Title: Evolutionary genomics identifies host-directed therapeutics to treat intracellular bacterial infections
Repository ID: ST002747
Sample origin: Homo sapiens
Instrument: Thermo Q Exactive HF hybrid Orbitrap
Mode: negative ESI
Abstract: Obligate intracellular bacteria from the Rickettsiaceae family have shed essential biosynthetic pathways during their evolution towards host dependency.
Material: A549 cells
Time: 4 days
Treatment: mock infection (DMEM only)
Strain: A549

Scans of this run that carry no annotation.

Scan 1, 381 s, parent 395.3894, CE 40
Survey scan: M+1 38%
301.787, 23 / 357.769, 14 / 395.389, 999

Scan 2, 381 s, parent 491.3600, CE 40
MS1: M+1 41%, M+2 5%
56.813, 320 / 67.747, 340 / 91.145, 308
160.617, 315 / 189.936, 310 / 205.773, 363
301.794, 999 / 333.476, 331

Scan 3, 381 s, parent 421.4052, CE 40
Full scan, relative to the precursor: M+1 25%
301.768, 49 / 301.808, 58 / 421.405, 999

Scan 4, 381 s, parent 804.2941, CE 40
59.013, 400 / 78.958, 201 / 134.127, 21
232.224, 25 / 253.217, 301 / 255.233, 471
281.248, 999 / 301.788, 36 / 377.248, 23
438.673, 24 / 466.331, 61 / 492.340, 31
730.576, 808 / 744.566, 32

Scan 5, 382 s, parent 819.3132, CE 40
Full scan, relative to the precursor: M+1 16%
59.013, 999 / 60.016, 69 / 220.886, 88
270.018, 71 / 282.252, 102 / 301.800, 87
528.252, 73 / 759.597, 162

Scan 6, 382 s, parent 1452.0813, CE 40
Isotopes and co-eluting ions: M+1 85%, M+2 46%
140.011, 96 / 196.037, 64 / 253.217, 61
267.268, 37 / 281.249, 961 / 281.283, 56
301.775, 30 / 303.233, 728 / 305.249, 38
418.277, 39 / 436.286, 67 / 446.306, 28
464.315, 125 / 700.529, 751 / 750.546, 999
750.667, 23

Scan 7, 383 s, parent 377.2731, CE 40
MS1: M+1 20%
52.920, 502 / 56.005, 446 / 122.863, 471
301.795, 999 / 306.910, 509 / 328.918, 544
355.829, 572

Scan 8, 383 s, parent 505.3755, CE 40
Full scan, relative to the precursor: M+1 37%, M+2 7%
59.013, 999 / 297.357, 22 / 301.807, 60
331.265, 34 / 394.472, 23 / 445.355, 75

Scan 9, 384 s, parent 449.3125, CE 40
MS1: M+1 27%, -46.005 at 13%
50.937, 814 / 54.011, 774 / 56.041, 999
145.124, 838 / 301.807, 911

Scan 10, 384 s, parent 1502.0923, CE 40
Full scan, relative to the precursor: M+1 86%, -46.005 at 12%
140.011, 37 / 163.015, 24 / 196.038, 53
259.243, 21 / 267.270, 34 / 281.250, 27
301.790, 66 / 303.193, 22 / 303.233, 585
446.305, 42 / 464.314, 99 / 730.540, 27
750.546, 999

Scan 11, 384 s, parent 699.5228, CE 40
59.013, 999 / 161.133, 71 / 281.250, 121
301.787, 130

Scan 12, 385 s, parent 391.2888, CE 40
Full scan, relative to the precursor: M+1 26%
59.013, 999 / 61.960, 25 / 62.050, 30
136.127, 28 / 219.041, 33 / 301.777, 108
343.397, 31 / 363.897, 29

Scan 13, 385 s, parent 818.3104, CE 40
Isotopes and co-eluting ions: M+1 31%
59.013, 999 / 61.987, 68 / 78.958, 482
85.925, 56 / 169.085, 63 / 269.250, 103
271.870, 69 / 281.248, 127 / 301.802, 91
303.233, 95 / 308.271, 78 / 329.250, 75
381.036, 66 / 476.426, 72 / 744.606, 262
794.463, 71

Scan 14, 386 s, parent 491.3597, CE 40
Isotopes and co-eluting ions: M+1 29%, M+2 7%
77.070, 310 / 248.220, 360 / 301.812, 999
330.851, 354

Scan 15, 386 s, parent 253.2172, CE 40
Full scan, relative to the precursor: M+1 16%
186.962, 15 / 253.217, 999

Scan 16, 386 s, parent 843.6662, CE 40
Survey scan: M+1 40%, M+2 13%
59.013, 39 / 78.958, 999 / 86.011, 29
152.995, 53 / 168.042, 183 / 301.795, 180
307.264, 91 / 308.268, 83 / 756.556, 56
769.623, 405

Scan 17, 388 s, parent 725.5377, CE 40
59.013, 999 / 142.027, 67 / 163.929, 74
296.076, 70 / 301.774, 69 / 305.249, 72
306.257, 77

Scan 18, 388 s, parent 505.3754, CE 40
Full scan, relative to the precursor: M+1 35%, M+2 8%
59.013, 999 / 301.800, 89 / 445.354, 70

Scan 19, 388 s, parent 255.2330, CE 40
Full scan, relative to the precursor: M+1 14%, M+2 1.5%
52.917, 10 / 255.233, 999

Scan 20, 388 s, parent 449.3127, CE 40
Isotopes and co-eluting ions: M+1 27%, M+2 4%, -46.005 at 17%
301.769, 770 / 301.811, 999 / 370.000, 347
394.871, 308 / 396.025, 347

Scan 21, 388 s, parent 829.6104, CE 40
61.987, 147 / 65.937, 67 / 78.958, 999
168.042, 293 / 255.233, 142 / 281.248, 188
301.768, 122 / 301.810, 203 / 442.386, 70
468.310, 68 / 769.625, 434 / 772.588, 189

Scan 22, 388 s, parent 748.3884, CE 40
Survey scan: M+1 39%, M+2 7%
59.013, 999 / 86.018, 98 / 128.072, 76
187.124, 74 / 301.792, 163

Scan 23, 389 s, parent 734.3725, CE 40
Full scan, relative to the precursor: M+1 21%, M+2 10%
56.961, 505 / 171.884, 525 / 278.279, 526
301.803, 999

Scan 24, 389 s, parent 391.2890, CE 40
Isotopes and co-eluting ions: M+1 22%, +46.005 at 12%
52.490, 29 / 59.013, 999 / 66.746, 29
67.950, 31 / 76.292, 31 / 133.730, 33
188.696, 35 / 225.344, 39 / 301.786, 190

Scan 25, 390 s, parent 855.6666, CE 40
78.958, 999 / 168.042, 190 / 301.801, 69
306.253, 32 / 781.593, 35 / 795.639, 378

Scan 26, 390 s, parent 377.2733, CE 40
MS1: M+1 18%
52.286, 580 / 73.219, 576 / 107.441, 705
136.387, 654 / 163.417, 617 / 179.869, 592
181.855, 581 / 257.601, 630 / 299.429, 700
301.798, 999

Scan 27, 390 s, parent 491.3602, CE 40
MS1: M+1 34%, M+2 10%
50.480, 275 / 59.509, 280 / 70.415, 284
75.581, 270 / 79.484, 284 / 84.590, 306
90.771, 254 / 281.517, 271 / 301.763, 546
301.804, 999 / 466.166, 291

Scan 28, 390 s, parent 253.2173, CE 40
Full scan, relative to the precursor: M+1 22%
148.078, 13 / 253.217, 999

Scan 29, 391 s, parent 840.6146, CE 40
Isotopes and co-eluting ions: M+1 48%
63.930, 215 / 66.025, 229 / 78.958, 602
83.902, 187 / 301.790, 472 / 305.249, 999
333.282, 335 / 334.697, 224 / 622.153, 235
780.590, 727

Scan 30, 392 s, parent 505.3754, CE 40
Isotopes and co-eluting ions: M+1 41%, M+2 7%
59.013, 999 / 301.773, 70 / 301.815, 35
331.267, 34 / 380.853, 23 / 445.354, 82
457.726, 23

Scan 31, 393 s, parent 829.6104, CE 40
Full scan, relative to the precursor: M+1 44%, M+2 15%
73.918, 38 / 78.958, 349 / 79.079, 33
168.042, 127 / 217.857, 36 / 279.233, 50
281.248, 999 / 283.264, 293 / 508.348, 58
599.303, 38 / 606.593, 38 / 626.371, 35
653.665, 37 / 769.628, 168 / 772.585, 406

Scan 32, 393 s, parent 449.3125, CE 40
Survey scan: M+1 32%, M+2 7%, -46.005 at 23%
56.959, 559 / 93.894, 566 / 159.088, 629
301.796, 999 / 304.703, 579

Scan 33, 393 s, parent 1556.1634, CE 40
140.011, 40 / 196.037, 24 / 283.264, 417
301.796, 63 / 305.209, 29 / 305.249, 763
480.309, 45 / 768.556, 999

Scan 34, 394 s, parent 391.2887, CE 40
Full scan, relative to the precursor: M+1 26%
59.013, 999 / 74.032, 29 / 89.114, 33
301.786, 116 / 325.864, 38

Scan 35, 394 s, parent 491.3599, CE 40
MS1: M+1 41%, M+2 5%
139.927, 382 / 238.226, 425 / 301.768, 785
301.807, 999 / 421.396, 391

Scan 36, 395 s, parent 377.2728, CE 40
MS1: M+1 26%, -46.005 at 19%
52.855, 218 / 93.806, 258 / 102.100, 212
106.195, 208 / 116.659, 207 / 129.091, 212
301.805, 999

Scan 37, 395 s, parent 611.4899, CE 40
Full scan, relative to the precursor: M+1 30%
112.906, 769 / 260.080, 786 / 301.784, 999
322.909, 943

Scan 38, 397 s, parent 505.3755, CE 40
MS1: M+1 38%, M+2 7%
59.013, 999 / 211.164, 24 / 301.795, 113
399.400, 25 / 445.355, 85

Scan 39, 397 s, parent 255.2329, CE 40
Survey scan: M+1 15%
208.772, 9 / 255.233, 999

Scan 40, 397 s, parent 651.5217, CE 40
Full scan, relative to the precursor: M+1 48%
59.013, 999 / 63.224, 47 / 81.148, 49
97.337, 41 / 301.792, 244

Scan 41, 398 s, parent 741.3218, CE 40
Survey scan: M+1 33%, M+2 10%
59.013, 50 / 61.987, 999 / 89.000, 52
123.866, 56 / 141.826, 55 / 167.061, 48
243.013, 54 / 301.786, 93 / 370.411, 48
400.479, 48 / 475.288, 44 / 496.037, 48
734.477, 50

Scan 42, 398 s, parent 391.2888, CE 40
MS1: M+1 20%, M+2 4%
59.013, 999 / 75.972, 22 / 90.955, 20
277.746, 24 / 297.011, 24 / 301.769, 35
301.809, 44 / 335.289, 25

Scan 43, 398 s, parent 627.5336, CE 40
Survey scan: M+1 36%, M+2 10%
59.013, 34 / 61.987, 999 / 301.805, 43

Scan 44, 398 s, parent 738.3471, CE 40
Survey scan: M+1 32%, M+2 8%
59.013, 999 / 71.009, 50 / 78.958, 108
291.232, 226 / 301.795, 83 / 305.249, 108
484.893, 52

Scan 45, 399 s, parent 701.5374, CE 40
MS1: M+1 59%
59.013, 999 / 61.987, 32 / 77.003, 34
78.958, 67 / 142.864, 29 / 185.017, 32
195.917, 31 / 199.943, 29 / 281.249, 104
283.264, 41 / 301.775, 75 / 701.528, 64

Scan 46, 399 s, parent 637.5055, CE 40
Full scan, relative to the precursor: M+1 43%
215.185, 661 / 238.039, 388 / 242.975, 432
301.779, 936 / 301.816, 856 / 505.318, 999

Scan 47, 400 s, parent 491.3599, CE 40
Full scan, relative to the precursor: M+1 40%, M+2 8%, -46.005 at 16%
102.961, 263 / 212.891, 227 / 301.784, 999
447.862, 241

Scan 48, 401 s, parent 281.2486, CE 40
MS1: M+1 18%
206.237, 6 / 281.249, 999

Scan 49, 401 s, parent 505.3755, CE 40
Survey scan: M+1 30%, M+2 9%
53.922, 26 / 59.013, 999 / 186.048, 31
194.928, 30 / 301.762, 48 / 301.804, 124
331.266, 39 / 435.302, 30 / 445.355, 58

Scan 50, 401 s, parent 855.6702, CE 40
71.947, 27 / 78.958, 999 / 102.946, 25
168.042, 271 / 301.804, 48 / 305.249, 144
306.252, 116 / 781.594, 114 / 795.638, 505

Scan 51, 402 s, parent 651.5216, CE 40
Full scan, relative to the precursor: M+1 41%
59.013, 999 / 113.862, 31 / 301.783, 48
312.766, 35 / 342.384, 31

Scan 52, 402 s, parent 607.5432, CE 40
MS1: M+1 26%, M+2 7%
50.743, 91 / 57.358, 90 / 73.379, 83
79.886, 99 / 301.791, 999 / 583.403, 93

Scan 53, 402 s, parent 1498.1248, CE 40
140.012, 72 / 196.039, 62 / 281.249, 999
282.252, 249 / 283.264, 357 / 284.269, 72
301.790, 77 / 305.249, 300 / 306.253, 58
333.280, 641 / 334.283, 213 / 436.286, 73
744.557, 613 / 745.560, 519 / 752.564, 605
753.563, 700 / 753.707, 66 / 1030.165, 51

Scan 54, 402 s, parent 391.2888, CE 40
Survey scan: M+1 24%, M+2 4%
59.013, 999 / 143.012, 25 / 276.710, 27
301.769, 53 / 301.809, 38 / 331.265, 39

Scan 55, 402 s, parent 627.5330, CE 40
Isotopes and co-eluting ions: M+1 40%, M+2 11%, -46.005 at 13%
59.013, 49 / 61.987, 999 / 93.991, 42
112.139, 42 / 193.100, 38 / 301.802, 175
368.228, 38 / 433.174, 42 / 457.440, 42
535.516, 41 / 602.344, 46

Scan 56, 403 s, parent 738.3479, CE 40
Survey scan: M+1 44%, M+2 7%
59.013, 999 / 215.783, 121 / 301.788, 213
340.193, 123 / 676.921, 106

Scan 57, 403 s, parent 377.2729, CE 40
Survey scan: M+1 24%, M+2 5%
55.117, 275 / 77.863, 307 / 106.165, 327
127.293, 299 / 128.166, 359 / 133.102, 285
165.299, 310 / 170.409, 292 / 179.248, 319
301.788, 999

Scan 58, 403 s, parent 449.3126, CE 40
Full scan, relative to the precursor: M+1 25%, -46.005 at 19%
301.775, 999 / 361.821, 871

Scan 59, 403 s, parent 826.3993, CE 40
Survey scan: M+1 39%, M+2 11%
59.013, 999 / 60.919, 79 / 78.958, 138
133.169, 77 / 146.840, 79 / 166.088, 72
281.249, 680 / 283.264, 260 / 301.788, 282
310.757, 74 / 311.975, 86 / 320.804, 72
409.368, 122 / 418.072, 87 / 444.505, 80
569.264, 73 / 744.555, 270 / 816.520, 91

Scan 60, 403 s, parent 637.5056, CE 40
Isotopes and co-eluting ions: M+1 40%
115.984, 252 / 144.171, 277 / 245.831, 263
301.774, 999 / 301.817, 650 / 317.208, 253
350.701, 297 / 382.237, 299 / 505.324, 639
573.145, 310

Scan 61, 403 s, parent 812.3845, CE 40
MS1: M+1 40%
117.906, 168 / 153.132, 186 / 281.249, 999
283.264, 395 / 301.806, 262 / 392.290, 190
744.560, 356

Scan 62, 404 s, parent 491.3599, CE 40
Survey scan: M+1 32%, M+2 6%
69.083, 301 / 101.979, 284 / 301.775, 999
301.814, 724 / 385.456, 319

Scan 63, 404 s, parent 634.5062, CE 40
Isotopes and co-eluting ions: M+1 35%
74.717, 516 / 80.583, 527 / 92.597, 507
107.443, 594 / 113.940, 523 / 116.514, 554
301.788, 999 / 520.964, 540

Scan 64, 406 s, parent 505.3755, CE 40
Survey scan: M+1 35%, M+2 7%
59.013, 999 / 301.791, 173 / 445.353, 102

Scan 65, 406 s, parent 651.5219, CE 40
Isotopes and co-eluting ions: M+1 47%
59.013, 999 / 61.073, 25 / 109.110, 24
528.563, 30

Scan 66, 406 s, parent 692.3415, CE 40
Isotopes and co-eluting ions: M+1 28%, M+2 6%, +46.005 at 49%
96.900, 22 / 139.969, 27 / 142.012, 31
143.839, 27 / 208.787, 23 / 272.015, 30
301.782, 36 / 367.358, 999 / 506.385, 27
508.138, 27 / 692.341, 405

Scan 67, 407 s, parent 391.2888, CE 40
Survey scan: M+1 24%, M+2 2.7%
59.013, 999 / 135.948, 24 / 154.016, 21
301.799, 109 / 315.180, 21 / 382.449, 25
382.773, 21

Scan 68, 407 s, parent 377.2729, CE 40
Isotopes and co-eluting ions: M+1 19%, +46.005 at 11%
68.079, 235 / 220.258, 216 / 289.741, 241
301.801, 999

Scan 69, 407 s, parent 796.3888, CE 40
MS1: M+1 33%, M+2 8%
78.958, 722 / 253.217, 999 / 281.247, 796
301.800, 470 / 303.234, 503 / 335.296, 838
363.324, 443

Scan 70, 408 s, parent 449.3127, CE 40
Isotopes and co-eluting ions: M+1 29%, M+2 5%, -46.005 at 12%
157.979, 297 / 206.811, 319 / 301.781, 999
330.231, 321

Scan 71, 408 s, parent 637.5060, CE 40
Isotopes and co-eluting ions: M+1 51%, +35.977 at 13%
229.986, 219 / 237.212, 212 / 301.803, 999
505.321, 859

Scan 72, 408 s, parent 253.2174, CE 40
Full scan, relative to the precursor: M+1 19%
201.247, 15 / 253.217, 999

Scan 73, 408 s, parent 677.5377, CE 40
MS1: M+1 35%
59.013, 999 / 63.890, 77 / 301.801, 90
375.316, 88 / 414.678, 87

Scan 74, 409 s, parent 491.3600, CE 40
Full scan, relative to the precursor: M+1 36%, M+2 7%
54.905, 356 / 57.063, 390 / 121.102, 390
301.770, 902 / 301.812, 999 / 385.725, 370
479.823, 371
